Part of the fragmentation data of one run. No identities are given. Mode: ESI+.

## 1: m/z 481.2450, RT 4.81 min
114.0951=31.8
140.0700=100.0
195.0468=38.8
279.1100=44.7
294.1797=35.3
358.1273=38.8
397.1320=51.8
399.8034=37.7
425.8118=50.6
459.2903=49.4

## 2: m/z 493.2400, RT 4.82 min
161.0736=66.2
249.0839=36.6
258.0321=46.5
283.0494=36.6
297.0686=53.5
301.2211=60.6
322.1209=36.6
367.7591=36.6
474.0904=39.4
488.3585=100.0

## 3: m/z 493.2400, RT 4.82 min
197.1214=30.7
201.0911=34.2
225.0978=28.1
347.0009=26.3
395.6720=35.1
408.0191=38.6
463.3190=52.6
463.3421=29.0
476.1580=23.7
493.2388=100.0

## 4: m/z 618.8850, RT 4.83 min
196.1479=69.1
221.1413=76.4
300.1974=78.2
309.1996=67.3
394.8389=54.5
534.8787=65.4
547.3533=100.0
548.3407=54.5
579.1652=52.7
611.4077=54.5

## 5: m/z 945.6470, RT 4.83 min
631.3263=3.7
751.6425=4.7
758.0220=3.7
784.4600=5.4
847.5340=4.1
853.9221=4.4
874.5620=4.5
911.1765=4.2
939.6942=5.4
945.6446=100.0

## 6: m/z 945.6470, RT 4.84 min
155.0690=5.4
395.1106=4.9
640.2258=8.9
667.2778=4.9
674.8758=4.5
719.9537=4.9
756.3072=5.2
773.0626=5.6
810.7194=4.5
945.6367=100.0

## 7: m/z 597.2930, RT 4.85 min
209.1693=50.0
256.2021=41.6
298.0361=100.0
327.0727=45.8
345.0527=70.8
360.0574=54.1
368.1985=52.8
458.2276=40.3
510.3693=41.6
562.8685=45.8

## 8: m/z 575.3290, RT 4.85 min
219.0752=46.2
278.0864=57.7
309.2221=44.9
365.1974=92.3
394.2318=91.1
414.0750=61.5
443.1888=48.7
490.2396=100.0
529.0720=46.2
575.3265=93.8

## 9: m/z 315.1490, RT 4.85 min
119.0491=56.9
151.0325=81.1
174.0548=51.7
187.0233=65.5
225.0927=51.7
255.0876=65.5
261.1332=69.0
262.0662=50.0
272.1822=46.6
274.1401=100.0

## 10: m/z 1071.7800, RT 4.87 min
569.6978=4.9
643.3080=5.4
670.6747=10.1
910.2229=7.0
917.6985=5.6
927.2705=4.7
951.4054=7.4
1037.3479=6.5
1046.4915=4.7
1071.7820=100.0

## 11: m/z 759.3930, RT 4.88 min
254.0833=2.3
383.1372=1.3
425.1131=1.5
486.1366=1.8
535.5878=4.4
547.1231=3.3
549.9713=1.4
603.1164=1.4
697.3558=1.9
759.4025=100.0

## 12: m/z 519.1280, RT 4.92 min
112.1093=13.5
133.0859=11.6
242.2078=19.1
323.1416=10.3
359.0465=12.2
432.0673=13.8
433.1981=25.4
434.2298=29.2
472.2543=17.9
475.2199=100.0

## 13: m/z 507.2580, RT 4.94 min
182.1226=73.8
248.9839=54.1
302.3617=60.7
315.2010=42.6
361.1407=100.0
367.1136=70.5
380.0517=47.5
393.2164=100.0
477.2616=59.0
489.8090=59.0

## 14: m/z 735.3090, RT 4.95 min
127.0382=10.8
223.1255=9.1
267.1686=100.0
429.2244=66.2
430.2275=17.4
541.6823=6.0
564.2614=6.0
573.2639=9.6
663.3584=26.8
735.3159=16.2

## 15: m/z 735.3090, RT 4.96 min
145.0510=12.7
267.1696=100.0
268.1812=5.7
429.2195=30.4
429.2386=6.7
573.2654=5.5
663.3477=4.6
663.3651=5.2
700.1028=6.3
724.7782=12.5

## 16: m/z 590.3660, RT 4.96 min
83.0471=19.1
240.0916=27.7
295.0975=19.1
311.1981=36.8
467.0963=33.5
479.1542=19.6
525.3406=23.1
540.3768=22.5
565.4095=38.1
590.3632=100.0

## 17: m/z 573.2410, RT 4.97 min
127.0476=10.5
133.0845=19.9
267.1713=100.0
268.1712=22.2
281.1432=10.5
353.2659=11.0
457.2314=14.6
479.8252=13.3
506.2090=11.8
573.2443=26.7

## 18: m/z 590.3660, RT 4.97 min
89.0684=65.5
263.1404=33.6
307.1469=38.3
307.1581=46.9
371.9998=100.0
395.7287=29.1
470.1828=39.1
493.5273=30.0
528.1241=32.7
547.3669=34.5

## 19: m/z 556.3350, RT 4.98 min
336.1364=69.2
368.1687=94.8
379.1246=71.8
459.1555=69.2
467.0189=69.2
469.1021=79.4
469.2172=100.0
513.2648=94.8
519.2389=66.7
539.2736=94.8

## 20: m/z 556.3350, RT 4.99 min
214.1498=8.3
243.1184=11.4
267.1843=8.3
307.0666=7.8
335.1053=8.8
377.1141=13.7
430.0548=10.1
436.1433=8.0
484.3403=10.3
556.3281=100.0

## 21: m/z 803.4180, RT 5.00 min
433.0926=4.5
439.0661=3.0
464.9411=3.0
485.0309=2.7
576.3770=5.0
582.8138=2.5
598.1609=3.4
762.6055=2.8
785.2360=3.3
803.4267=100.0

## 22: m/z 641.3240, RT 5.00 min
184.1481=84.6
293.1705=92.3
301.0775=51.3
337.1118=68.0
365.1988=53.8
367.2018=55.1
432.2310=39.8
475.0797=47.4
529.8361=100.0
596.0887=44.9

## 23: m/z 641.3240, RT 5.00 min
275.9486=57.1
304.0862=85.7
370.2369=71.4
385.1196=100.0
554.8510=69.4
560.0543=55.1
596.6617=69.4
605.2596=63.3
626.4001=85.7
627.3162=79.6

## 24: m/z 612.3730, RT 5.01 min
189.0609=69.8
213.0771=100.0
241.1567=74.5
249.0733=83.7
451.2012=69.8
540.8621=93.0
554.3219=76.7
567.2425=93.0
578.3156=97.7
595.3386=72.1

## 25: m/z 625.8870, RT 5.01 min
284.1538=75.0
328.2325=68.3
365.2086=75.0
387.0689=68.3
413.1715=75.0
433.2919=53.3
476.8795=56.7
604.8948=100.0
609.4193=58.3
620.5568=70.0

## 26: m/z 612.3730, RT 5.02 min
73.0336=91.5
118.0695=78.7
282.2599=85.1
363.0966=76.6
374.0363=80.8
431.2565=85.1
511.8985=80.8
518.1954=66.0
554.3217=100.0
598.4019=63.8

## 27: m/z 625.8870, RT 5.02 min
253.0483=62.9
275.2005=37.1
368.7427=52.8
376.1165=74.1
477.0793=31.5
487.1120=62.9
576.3511=100.0
583.6874=31.5
602.3214=31.5
609.1865=30.3

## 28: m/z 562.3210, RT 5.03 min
89.0599=38.4
103.0199=66.7
133.0832=35.6
133.0898=100.0
187.1360=33.3
347.1363=36.4
409.0975=47.5
417.2035=37.4
495.1954=33.3
540.8294=34.4

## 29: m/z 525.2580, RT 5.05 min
114.0910=89.5
148.1235=41.9
202.0327=30.5
268.2204=90.5
284.2242=100.0
331.7453=44.8
361.2516=51.4
437.6752=46.7
453.3595=48.6
455.3276=41.0

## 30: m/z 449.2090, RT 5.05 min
111.0484=24.4
177.0519=20.1
182.1580=20.1
248.1662=34.1
281.0625=32.3
350.2078=29.9
364.2173=100.0
405.2496=21.3
406.7141=22.0
409.1360=23.8

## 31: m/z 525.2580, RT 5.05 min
182.0302=40.6
210.1238=56.5
210.1493=50.5
287.0620=45.6
341.2357=54.5
361.1336=42.6
371.1148=39.6
484.9102=100.0
507.2616=51.5
508.4371=41.6

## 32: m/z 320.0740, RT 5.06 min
147.0468=20.8
153.0581=22.9
194.1115=24.7
235.0257=38.1
257.2015=20.3
274.2078=20.3
277.0911=29.7
290.0895=52.7
292.1090=100.0
302.0974=36.1

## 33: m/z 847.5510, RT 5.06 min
484.3040=3.7
486.0404=3.6
515.7329=5.1
633.9070=3.1
696.3340=4.6
706.3566=5.3
710.4064=8.4
724.4103=4.0
771.8813=3.3
847.5502=100.0

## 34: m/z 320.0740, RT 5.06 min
114.0942=59.3
156.0656=62.5
187.1092=53.1
197.0825=71.9
213.0638=70.2
225.0682=54.8
290.0968=72.7
292.1006=79.6
292.1179=100.0
292.1289=64.6

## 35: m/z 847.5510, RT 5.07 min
173.0434=2.7
180.0858=2.4
275.0660=5.6
479.1326=4.2
573.9913=4.4
620.3297=3.9
737.8801=3.3
811.3528=2.5
840.0769=2.8
847.5523=100.0

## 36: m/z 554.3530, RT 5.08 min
314.2746=63.5
331.0674=75.0
418.1998=57.7
423.3083=55.8
426.9453=69.2
445.0923=59.6
449.1369=100.0
455.7316=67.3
520.3416=94.2
536.3665=84.6

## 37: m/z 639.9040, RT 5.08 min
283.1803=6.3
299.1603=9.2
350.2476=6.3
406.2201=6.5
436.2983=7.4
567.3952=21.3
592.2217=8.8
622.3008=7.4
623.3204=7.2
639.9108=100.0

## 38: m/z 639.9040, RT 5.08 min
289.1141=77.5
350.7436=97.5
370.9981=82.5
383.2722=82.5
453.0554=97.5
584.1998=92.5
586.9445=100.0
599.1041=82.5
611.4033=85.0
628.2717=82.5

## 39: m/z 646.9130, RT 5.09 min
303.1226=64.7
432.1124=58.8
449.1622=51.0
453.1168=51.0
519.6221=54.9
531.1578=100.0
537.7673=72.5
561.3335=53.0
566.4095=82.4
608.7294=62.8

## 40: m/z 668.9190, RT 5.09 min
250.1740=52.1
371.1182=36.6
431.6561=54.9
602.4257=87.3
609.2333=32.4
611.9235=78.9
622.0079=39.4
628.3643=36.6
631.3123=46.5
659.4012=100.0

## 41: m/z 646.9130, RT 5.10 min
209.1202=63.8
238.1084=89.4
355.2372=78.7
384.2664=68.1
450.2549=100.0
544.3036=72.3
566.3743=78.7
568.8533=70.2
629.4262=66.0
635.4595=74.5

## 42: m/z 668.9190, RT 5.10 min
302.0144=86.3
488.2019=54.9
488.2498=82.4
491.5424=100.0
508.1858=100.0
510.3415=60.8
527.8607=53.0
560.1611=58.8
590.3514=60.8
601.3042=76.5

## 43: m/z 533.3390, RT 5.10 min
112.0553=55.0
229.0782=59.0
377.2093=66.8
380.1902=68.8
418.2757=84.5
461.3079=80.6
467.3218=66.8
475.2076=88.4
493.1983=64.9
533.3336=100.0

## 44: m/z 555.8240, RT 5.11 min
270.2221=31.3
275.1309=29.3
289.1828=60.6
395.2271=27.3
444.1852=36.4
446.1839=37.4
470.8097=30.3
482.8500=55.6
496.3257=100.0
547.3506=29.3

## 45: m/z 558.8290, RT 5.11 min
141.1013=59.3
277.1618=69.5
281.1775=100.0
444.1540=61.0
448.3235=84.7
488.3627=59.3
515.2474=96.6
519.3236=55.9
536.3553=79.6
549.8702=62.7

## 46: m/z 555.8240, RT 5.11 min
162.0606=31.3
170.0769=34.6
227.1866=44.6
253.1150=26.7
259.9890=22.0
375.8547=36.7
494.2958=28.7
499.2715=100.0
520.3228=22.0
533.3444=28.7

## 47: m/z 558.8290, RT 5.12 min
173.1340=47.5
258.1729=47.5
312.2982=100.0
335.0898=52.5
338.1651=82.0
382.2529=60.7
420.1088=77.1
451.2510=45.9
471.0307=49.2
518.1939=47.5

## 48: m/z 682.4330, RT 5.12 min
223.1477=72.9
253.0821=62.7
346.0319=47.5
407.1342=67.8
415.0991=45.7
474.4229=52.5
475.2501=42.4
551.2653=100.0
597.3458=69.5
626.2386=47.5

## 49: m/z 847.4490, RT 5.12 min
281.1008=2.2
468.1772=2.4
554.2073=3.8
608.1891=2.5
681.3376=4.5
681.4709=2.3
685.3681=2.4
756.0610=3.3
807.8718=3.6
847.4579=100.0

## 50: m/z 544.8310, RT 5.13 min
141.0816=39.1
210.1481=89.6
232.0808=37.9
260.1539=35.6
381.1255=44.8
408.7958=100.0
467.9386=37.9
481.7276=37.9
522.8238=44.8
522.8484=74.6

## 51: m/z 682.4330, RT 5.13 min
141.1070=48.0
187.0194=42.0
225.1054=66.0
411.0465=46.0
499.7922=42.0
547.3658=90.0
566.8517=48.0
575.3738=52.0
597.3553=100.0
641.2626=44.0

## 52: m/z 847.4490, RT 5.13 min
265.0913=2.3
475.8205=1.6
553.8191=1.6
635.2244=5.7
646.1725=2.9
772.6319=1.9
801.1494=2.8
829.4237=3.5
833.3206=1.8
847.4500=100.0

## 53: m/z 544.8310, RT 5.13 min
307.1483=73.1
309.1573=100.0
334.0757=53.9
364.2082=63.5
410.2271=76.9
472.7939=76.9
501.2348=63.5
505.1950=71.1
528.1213=92.3
544.8329=82.7

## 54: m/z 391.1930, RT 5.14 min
150.0965=48.6
161.0996=36.1
167.0738=42.3
196.0985=25.9
220.1938=33.7
253.1429=29.0
257.9967=28.2
262.0669=63.5
346.0884=56.5
391.1902=100.0

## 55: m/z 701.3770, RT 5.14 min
333.2121=2.9
371.1678=3.0
383.0878=4.0
425.2098=2.7
437.0022=2.4
464.7424=3.2
569.2919=3.0
591.2043=2.9
661.0439=2.9
701.3871=100.0

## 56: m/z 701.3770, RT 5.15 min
229.1306=5.6
389.0470=5.7
404.1434=8.3
425.0986=5.2
554.9891=3.9
572.9918=4.3
586.2946=4.0
633.3416=7.2
684.2830=4.4
701.3855=100.0

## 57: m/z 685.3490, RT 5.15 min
205.1736=1.7
339.1359=1.9
351.1307=1.4
405.1349=1.6
580.8707=2.3
624.3366=2.0
631.2372=2.0
632.3344=1.6
663.0974=1.4
685.3589=100.0

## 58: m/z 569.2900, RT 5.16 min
206.0699=9.3
276.2857=8.8
317.2258=8.1
356.1447=11.3
397.3018=10.3
408.1504=13.2
423.1895=11.0
425.6896=16.1
502.7687=10.5
569.2938=100.0

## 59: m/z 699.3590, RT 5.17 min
210.1013=100.0
221.0403=64.5
250.1545=75.5
479.7527=64.5
480.5303=88.9
547.2342=71.1
609.3284=97.7
626.7968=66.7
656.4053=100.0
674.4203=84.5

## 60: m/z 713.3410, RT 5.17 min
96.0852=38.4
114.0962=36.1
283.0992=23.0
384.1772=25.3
584.5439=32.2
630.2994=31.5
673.9166=24.6
691.8819=43.8
706.7405=32.2
713.3373=100.0

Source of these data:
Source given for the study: cover crops
Preparation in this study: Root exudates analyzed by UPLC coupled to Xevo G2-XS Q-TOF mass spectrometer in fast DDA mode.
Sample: material: root exudate
Project: CoverCrop RootExudates LCMS/MS DDA
